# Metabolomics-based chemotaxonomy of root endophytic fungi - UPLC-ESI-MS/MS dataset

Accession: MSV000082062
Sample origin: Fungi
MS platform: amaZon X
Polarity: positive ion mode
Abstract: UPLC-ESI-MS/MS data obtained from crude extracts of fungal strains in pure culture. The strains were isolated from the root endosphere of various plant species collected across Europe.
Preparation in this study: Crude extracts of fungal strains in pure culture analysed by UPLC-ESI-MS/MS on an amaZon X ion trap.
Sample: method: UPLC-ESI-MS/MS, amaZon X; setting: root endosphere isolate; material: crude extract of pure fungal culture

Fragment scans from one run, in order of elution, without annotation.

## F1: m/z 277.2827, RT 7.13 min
#M/Z	Abund
105.118	9
107.143	17
119.092	10
121.137	39
131.155	12
133.144	17
135.135	100
145.091	16
147.106	17
149.132	51
159.094	24
161.096	14
163.098	19
171.125	13
175.148	9
177.133	16
181.114	11
195.097	28
239.173	19
241.152	41
257.159	25
259.178	42

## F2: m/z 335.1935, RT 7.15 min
#M/Z	Abund
315.198	16
317.179	100
318.170	12

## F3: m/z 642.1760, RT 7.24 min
#M/Z	Abund
346.127	17
348.117	100
349.092	21

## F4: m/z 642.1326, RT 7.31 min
#M/Z	Abund
346.123	19
347.202	4
348.108	100
349.127	42
350.120	5
584.233	6
606.114	6
622.083	6
623.127	7
624.185	8

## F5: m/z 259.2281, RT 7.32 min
#M/Z	Abund
121.076	11
129.022	10
131.091	15
131.928	11
133.134	12
134.178	27
144.973	17
147.053	11
159.076	18
171.122	38
173.178	14
183.959	15
185.109	35
187.229	10
199.116	11
201.099	19
213.151	23
215.178	14
238.884	16
239.966	9
241.167	100
243.039	27

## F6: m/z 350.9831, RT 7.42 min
#M/Z	Abund
209.965	5
211.014	4
211.986	11
224.029	7
244.061	7
253.035	4
276.117	5
278.048	6
290.064	8
292.106	10
302.099	5
303.131	8
328.085	5
329.057	8
330.094	22
331.170	34
332.138	78
333.125	100
334.114	23

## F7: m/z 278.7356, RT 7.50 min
#M/Z	Abund
107.148	18
109.135	11
121.145	32
133.139	7
135.142	100
136.088	12
145.096	8
147.106	9
149.154	41
159.106	10
161.154	7
163.163	15
177.108	10
181.137	9
195.117	16
203.105	7
221.131	11
241.158	31
243.146	11
259.169	42
260.138	8
261.192	17

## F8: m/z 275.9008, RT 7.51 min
#M/Z	Abund
105.108	45
121.086	15
131.119	86
133.093	29
143.106	38
145.120	46
147.122	80
155.129	13
157.103	58
159.125	58
161.123	28
169.104	19
171.127	39
173.129	39
183.149	40
193.071	14
195.074	14
197.116	26
229.132	23
239.100	70
257.159	100
258.103	17

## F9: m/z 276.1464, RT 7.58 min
#M/Z	Abund
105.129	16
107.138	28
119.092	21
121.126	49
131.075	48
133.091	22
135.140	100
145.070	61
147.165	50
149.121	37
157.100	53
159.118	90
161.133	33
163.154	24
171.056	30
173.111	39
177.140	17
229.082	26
239.151	56
241.203	44
257.143	96
259.166	49

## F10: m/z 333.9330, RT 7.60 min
#M/Z	Abund
315.171	95
316.197	26
317.184	100

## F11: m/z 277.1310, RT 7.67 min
#M/Z	Abund
105.135	18
107.114	22
119.099	22
121.141	46
131.103	24
133.100	19
135.145	73
145.111	23
147.133	34
149.151	83
159.081	100
161.135	17
163.132	23
171.108	19
173.133	16
177.083	18
187.170	19
195.093	19
239.157	59
241.189	37
257.137	59
259.137	59

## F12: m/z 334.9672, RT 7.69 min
#M/Z	Abund
275.234	5
315.179	53
316.156	14
317.194	100
318.174	15

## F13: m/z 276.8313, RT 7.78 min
#M/Z	Abund
121.112	23
131.099	39
133.123	16
135.115	69
145.118	59
147.079	44
149.110	39
157.104	35
159.113	76
161.112	24
163.138	29
171.057	23
173.144	21
177.123	15
181.117	20
185.100	20
197.099	16
239.156	70
241.057	26
257.164	100
258.112	16
259.173	40

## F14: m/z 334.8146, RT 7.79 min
#M/Z	Abund
275.224	7
299.113	7
315.168	89
316.211	17
317.163	100
318.135	9

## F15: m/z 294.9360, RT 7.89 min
#M/Z	Abund
121.131	7
123.106	4
135.138	6
139.158	8
147.143	6
149.134	5
151.122	14
159.159	6
161.126	8
163.124	7
165.108	5
175.113	5
177.085	9
229.244	5
231.132	5
241.161	9
249.206	18
257.086	5
259.163	11
275.187	34
276.155	8
277.186	100

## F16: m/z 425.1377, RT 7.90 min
#M/Z	Abund
191.062	11
257.159	8
265.156	16
283.155	27
285.157	14
299.142	9
311.170	15
313.178	25
327.187	9
335.179	11
337.143	9
339.223	11
353.136	10
367.195	10
377.256	8
378.204	11
387.157	10
389.338	19
405.200	100
406.223	43
407.208	59
408.212	30

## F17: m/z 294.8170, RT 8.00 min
#M/Z	Abund
121.097	8
135.163	7
147.106	7
149.159	10
151.158	13
159.094	7
161.141	5
163.169	6
165.120	6
171.102	5
177.160	7
203.196	5
231.190	6
237.150	7
239.142	10
241.187	8
249.192	15
257.181	16
259.212	11
275.185	90
276.146	16
277.166	100

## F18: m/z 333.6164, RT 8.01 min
#M/Z	Abund
109.126	8
151.091	6
173.002	6
187.092	27
188.038	9
189.107	6
195.018	28
201.008	15
207.084	7
215.017	13
227.111	8
257.239	10
269.064	5
275.203	10
285.311	9
286.164	7
287.146	6
295.113	6
313.167	62
314.181	31
315.162	100
316.237	15

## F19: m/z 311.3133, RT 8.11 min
#M/Z	Abund
147.105	4
151.116	8
159.185	4
161.097	4
177.153	7
195.115	5
239.133	5
257.146	10
273.199	4
275.192	72
276.192	12
291.161	17
293.156	100
294.156	17

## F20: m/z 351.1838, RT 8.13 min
#M/Z	Abund
173.038	8
187.085	21
194.953	8
207.070	10
223.113	13
225.053	9
229.209	10
251.054	10
253.026	8
255.185	8
271.844	10
290.258	23
305.213	10
312.963	9
313.198	16
314.018	8
316.367	10
317.224	10
318.190	8
331.213	53
332.163	45
333.178	100

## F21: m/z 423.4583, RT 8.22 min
#M/Z	Abund
215.097	15
223.077	16
241.057	23
277.172	14
283.160	14
293.086	19
295.139	32
311.164	40
312.197	14
313.082	20
325.210	18
339.236	36
346.147	19
351.139	23
369.105	30
379.158	17
395.253	16
404.146	14
405.224	100
406.209	24
407.178	29
409.053	17

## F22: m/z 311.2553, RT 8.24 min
#M/Z	Abund
123.082	5
193.187	4
237.123	9
273.161	10
275.151	22
276.161	6
291.173	100
292.199	20
293.172	38
294.211	11

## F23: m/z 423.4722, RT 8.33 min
#M/Z	Abund
165.170	39
189.086	17
213.092	11
241.109	18
243.132	17
259.128	38
279.147	12
297.116	19
309.131	11
323.195	16
335.100	16
349.134	11
351.150	15
353.116	24
367.266	14
377.272	16
387.233	35
395.266	17
403.262	23
404.223	26
405.250	100
406.271	34

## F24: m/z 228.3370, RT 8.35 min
#M/Z	Abund
109.114	6
124.897	15
139.151	17
169.208	7
181.053	8
186.905	7
191.092	48
192.191	60
208.146	5
209.135	100
210.022	21
210.213	16
226.209	29

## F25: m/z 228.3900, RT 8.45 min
#M/Z	Abund
109.080	17
121.053	13
125.124	12
128.084	16
157.161	10
170.116	10
183.053	12
185.113	21
190.094	26
191.185	75
194.178	13
208.232	12
209.157	100

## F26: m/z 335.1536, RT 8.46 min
#M/Z	Abund
123.039	6
149.101	7
159.115	7
195.079	100
207.073	7
209.005	8
225.135	7
244.959	8
255.124	6
261.209	6
265.080	9
279.167	9
289.175	9
294.326	7
297.207	10
300.293	7
308.235	9
314.057	16
315.108	13
316.144	6
317.194	37
318.232	31

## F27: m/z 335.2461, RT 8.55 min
#M/Z	Abund
145.069	6
150.990	10
177.168	5
195.024	9
207.117	11
219.153	8
221.073	25
235.045	11
235.878	6
245.102	22
251.136	18
252.042	5
264.741	6
275.089	7
279.016	6
297.236	10
299.182	7
315.151	31
316.158	10
317.163	100
318.137	25
323.147	6

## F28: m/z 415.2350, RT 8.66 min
#M/Z	Abund
119.094	100
120.117	7
127.063	7
133.068	18
151.051	5
259.043	7
277.096	8
279.079	7
295.075	30
297.078	5
395.266	14
396.316	8
397.155	15
398.187	8

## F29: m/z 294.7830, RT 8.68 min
#M/Z	Abund
107.105	5
125.106	16
135.060	6
153.097	4
171.087	19
189.064	16
239.160	8
257.138	10
275.161	100
276.174	19
277.192	36

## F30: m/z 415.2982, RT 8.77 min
#M/Z	Abund
119.142	100
133.083	12
166.074	12
167.168	14
195.049	13
214.011	15
231.106	18
245.053	18
269.084	15
271.174	21
295.067	29
313.100	11
315.178	19
343.066	14
378.139	14
379.174	13
395.205	45
396.156	39
397.175	62
398.187	17
406.234	19
407.291	12

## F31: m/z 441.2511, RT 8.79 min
#M/Z	Abund
165.121	13
189.093	5
231.111	12
241.070	5
259.102	17
405.225	5
411.254	12
421.303	17
422.288	7
423.260	100
424.252	32

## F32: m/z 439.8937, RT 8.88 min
#M/Z	Abund
173.090	73
174.089	22
198.071	31
199.086	16
213.104	14
227.179	13
241.121	11
295.085	9
299.130	8
313.146	7
339.157	8
341.188	100
342.198	20
387.224	8
395.277	14
403.261	15
405.255	18
408.231	9
420.268	15
421.267	69
422.258	27
423.271	71

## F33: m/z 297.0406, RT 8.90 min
#M/Z	Abund
161.131	4
241.168	7
259.201	5
277.193	100
278.166	16
279.199	26

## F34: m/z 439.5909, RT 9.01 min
#M/Z	Abund
161.116	75
173.102	28
213.128	8
269.200	9
279.265	13
281.142	16
297.075	9
304.078	15
336.246	9
341.190	24
353.226	12
355.169	10
369.147	10
393.272	8
395.267	10
403.189	16
404.246	11
405.269	14
420.317	18
421.243	100
422.225	42
423.258	53

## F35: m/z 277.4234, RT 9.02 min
#M/Z	Abund
107.132	31
119.096	39
121.119	54
135.135	100
145.023	26
147.049	22
149.094	97
159.107	32
161.070	45
163.108	39
171.199	24
175.110	18
177.126	42
185.109	19
195.127	22
221.239	29
231.191	24
235.123	27
241.184	58
257.114	25
259.132	82
268.116	15

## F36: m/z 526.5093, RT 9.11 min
#M/Z	Abund
423.329	17
424.330	9
431.354	16
441.315	100
442.302	30
443.322	5
449.252	18
450.289	6
467.308	11
483.252	5
508.262	21
509.267	6

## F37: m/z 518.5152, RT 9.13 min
#M/Z	Abund
184.037	100
185.046	5
500.286	69
501.242	18

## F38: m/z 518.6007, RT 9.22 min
#M/Z	Abund
184.044	24
500.292	100
501.216	34

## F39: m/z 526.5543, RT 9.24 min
#M/Z	Abund
295.157	6
423.298	16
424.247	8
431.332	16
432.256	5
441.311	100
442.331	27
449.264	12
450.278	8
465.211	8
467.236	16
481.261	6
482.229	9
483.283	8
484.290	5
491.225	9
500.268	7
507.247	31
508.269	35
509.221	33
510.338	13
517.099	6

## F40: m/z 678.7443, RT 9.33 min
#M/Z	Abund
335.143	17
346.074	27
347.084	20
349.158	25
350.164	24
351.205	63
364.052	18
365.101	30
366.143	16
367.116	30
369.125	19
518.212	18
523.160	23
536.210	49
539.176	26
541.153	14
641.280	19
643.276	20
659.346	100
660.303	92
661.262	64
662.188	20

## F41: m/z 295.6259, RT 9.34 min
#M/Z	Abund
133.127	11
135.123	12
147.082	9
149.103	10
151.140	55
159.150	22
161.135	9
163.109	11
173.104	17
177.122	34
183.115	9
191.155	10
209.142	10
229.174	12
237.129	11
243.152	25
257.166	20
261.219	28
275.190	66
276.203	14
277.171	71
279.174	100

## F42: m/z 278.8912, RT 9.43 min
#M/Z	Abund
109.150	28
119.079	14
121.130	28
123.120	14
133.109	14
135.112	25
137.138	21
145.060	13
149.145	26
151.083	28
159.071	12
161.133	28
163.151	11
165.117	28
173.111	14
179.110	15
187.171	23
195.137	13
209.110	16
223.162	23
243.167	77
261.174	100

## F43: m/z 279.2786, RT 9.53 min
#M/Z	Abund
121.116	17
123.141	28
133.146	16
135.167	23
137.133	22
147.152	14
149.120	14
151.133	25
161.140	18
163.130	17
165.067	13
173.094	10
177.169	16
179.181	15
187.110	24
195.136	14
209.082	18
221.177	11
223.157	23
243.188	62
259.104	21
261.213	100

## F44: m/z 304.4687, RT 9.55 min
#M/Z	Abund
212.249	100
243.173	4
245.124	4
255.139	5
257.256	5
273.118	16
284.230	13
285.253	23
287.190	15
289.078	9

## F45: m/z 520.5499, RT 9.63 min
#M/Z	Abund
184.035	100
502.261	83
503.290	29

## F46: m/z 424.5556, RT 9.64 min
#M/Z	Abund
124.041	100
125.073	6
140.015	14
247.147	5
263.181	6
265.187	5
365.181	5
371.362	4
379.288	6
389.246	8
397.254	5
406.210	5
407.210	20
408.223	6

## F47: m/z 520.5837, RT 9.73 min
#M/Z	Abund
184.065	31
502.316	100
503.313	28

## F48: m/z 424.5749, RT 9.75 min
#M/Z	Abund
124.045	93
199.138	16
243.150	19
265.159	13
281.107	14
283.124	16
299.143	21
305.227	11
311.158	14
337.215	11
353.224	22
361.278	10
363.191	18
379.250	32
387.248	10
389.285	21
394.329	12
395.275	14
405.231	75
406.254	30
407.278	100
408.201	19

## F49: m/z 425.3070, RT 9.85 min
#M/Z	Abund
124.040	31
267.211	9
283.156	9
299.105	10
301.132	9
311.260	9
313.117	50
314.127	18
319.147	11
323.273	10
353.125	10
371.226	10
379.290	12
380.289	12
389.227	26
390.284	9
396.298	17
397.280	10
405.206	32
406.270	12
407.229	100
408.242	39

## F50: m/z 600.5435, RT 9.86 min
#M/Z	Abund
171.085	17
247.936	4
263.969	18
329.038	4
332.095	11
333.126	5
412.353	16
413.331	5
455.335	4
564.301	5
565.339	7
566.229	15
566.569	4
567.494	4
580.371	13
581.303	23
582.445	100
583.430	95
584.349	41

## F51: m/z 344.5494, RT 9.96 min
#M/Z	Abund
102.137	85
120.093	100
246.911	4
255.053	5
298.209	4
300.373	81
301.182	11
301.363	12
327.143	7
327.866	5

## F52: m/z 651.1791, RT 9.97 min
#M/Z	Abund
316.158	7
332.179	7
334.132	100
335.120	64
336.162	11
350.092	25
351.073	35
352.097	37
353.146	65
354.153	12
355.109	12
606.311	48
607.270	27
608.324	12
614.264	18
621.208	9
631.227	16
632.255	29
633.054	17
633.270	9
633.936	9
634.100	10

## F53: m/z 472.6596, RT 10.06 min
#M/Z	Abund
198.126	18
216.114	100
217.122	11
282.292	4
300.233	8
436.359	4
454.367	38
455.386	12

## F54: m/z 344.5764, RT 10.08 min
#M/Z	Abund
102.104	73
119.087	11
120.145	100
148.098	20
163.068	34
172.084	11
186.117	11
199.064	18
239.054	10
244.959	10
282.254	18
283.266	12
283.991	10
301.288	38
310.209	13
314.678	11
315.029	11
326.210	88
327.247	35
328.136	10
332.116	9
333.137	33

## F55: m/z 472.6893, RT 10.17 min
#M/Z	Abund
198.142	14
216.142	100
217.138	9
218.131	6
300.291	6
409.265	15
410.228	5
412.387	4
427.217	6
436.303	8
437.169	7
438.204	7
453.243	21
454.350	53
455.266	29
456.303	62

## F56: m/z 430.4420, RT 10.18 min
#M/Z	Abund
217.072	5
269.168	6
394.294	10
395.319	4
411.323	24
412.274	100
413.305	25

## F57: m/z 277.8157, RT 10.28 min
#M/Z	Abund
107.096	41
119.083	26
121.106	84
133.069	38
135.113	69
147.117	49
149.119	98
153.163	24
161.143	49
163.093	50
165.099	45
171.155	38
175.154	38
179.108	48
185.081	33
189.072	25
193.158	31
217.191	47
221.204	38
231.113	29
241.156	59
259.155	100

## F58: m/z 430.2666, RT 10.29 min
#M/Z	Abund
394.282	10
395.317	5
411.208	5
412.302	100
413.315	24

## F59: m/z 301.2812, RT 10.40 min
#M/Z	Abund
123.116	15
135.086	36
185.068	18
223.084	20
227.147	14
229.024	12
238.272	17
241.115	12
244.969	100
256.042	22
261.773	10
264.147	25
267.179	10
272.272	12
278.022	16
281.061	23
281.259	18
282.074	14
283.087	14
286.303	12
287.805	26
299.084	12

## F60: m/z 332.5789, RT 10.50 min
#M/Z	Abund
189.082	5
240.274	100
241.093	5
241.282	12
243.090	7
253.157	13
271.160	19
313.139	8
315.194	4

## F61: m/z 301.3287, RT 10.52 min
#M/Z	Abund
163.116	21
189.034	57
191.101	20
198.984	27
215.175	21
218.922	24
225.991	38
237.151	36
239.086	35
243.056	31
245.019	100
252.930	24
259.039	20
260.053	22
263.225	24
281.103	90
282.077	34
282.330	19
283.117	55
283.334	57
284.200	30
297.741	25

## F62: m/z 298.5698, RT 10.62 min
#M/Z	Abund
162.890	36
200.897	20
261.121	23
279.317	100
280.298	4

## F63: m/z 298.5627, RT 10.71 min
#M/Z	Abund
165.095	6
243.157	15
261.139	19
278.143	4
279.214	100
280.204	15
